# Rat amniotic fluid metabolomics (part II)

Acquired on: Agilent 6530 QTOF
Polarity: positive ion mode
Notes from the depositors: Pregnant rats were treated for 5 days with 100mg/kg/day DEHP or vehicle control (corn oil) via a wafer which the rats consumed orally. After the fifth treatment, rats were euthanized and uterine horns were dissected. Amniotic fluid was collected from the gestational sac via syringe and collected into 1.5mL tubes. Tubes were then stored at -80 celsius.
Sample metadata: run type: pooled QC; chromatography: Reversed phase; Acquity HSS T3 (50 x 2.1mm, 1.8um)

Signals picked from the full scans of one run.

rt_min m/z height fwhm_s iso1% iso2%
3.40 219.054 7.0e3 6 14 -
3.41 303.449 8.2e3 4 43 -
3.43 146.118 1.5e4 5 11 -
3.44 100.112 4.9e3 5 9 -
3.44 280.129 4.9e3 8 - -
3.45 151.040 5.8e3 8 17 -
3.45 110.009 5.1e3 58 - -
3.45 130.527 6.0e3 7 - -
3.45 343.099 4.6e3 4 16 -
3.45 261.014 4.4e3 4 - -
3.46 169.045 5.1e3 5 - -
3.47 355.701 1.8e4 4 38 -
3.47 61.008 1.6e4 9 - -
3.47 356.202 5.9e3 6 38 -
3.47 198.045 4.7e3 9 - -
3.47 163.035 4.5e3 9 14 -
3.48 203.025 1.6e4 3 - -
3.49 232.174 4.7e3 8 - -
3.55 573.300 1.7e4 5 28 7
3.55 217.105 1.1e4 7 - -
3.55 617.263 4.6e3 6 29 -
3.55 306.128 4.3e3 10 36 -
3.56 431.169 6.8e3 6 30 86
3.56 144.080 6.6e3 6 - -
3.56 161.086 6.5e3 7 - -
3.56 133.079 4.6e3 6 18 -
3.56 447.136 4.0e3 7 36 88
3.57 159.092 1.6e4 7 - -
3.57 413.179 1.1e4 5 27 -
3.57 132.083 9.6e3 6 - -
3.57 289.051 9.1e3 7 17 40
3.57 653.220 6.7e3 5 43 52
3.57 130.065 5.1e3 8 - -
3.58 146.061 1.4e4 6 - -
3.58 147.060 7.1e3 7 10 -
3.58 651.225 4.4e3 5 65 -
3.59 243.054 7.6e3 8 - -
3.61 528.249 4.0e3 4 - -
3.64 393.227 6.5e3 6 39 -
3.65 393.231 5.6e3 4 45 -
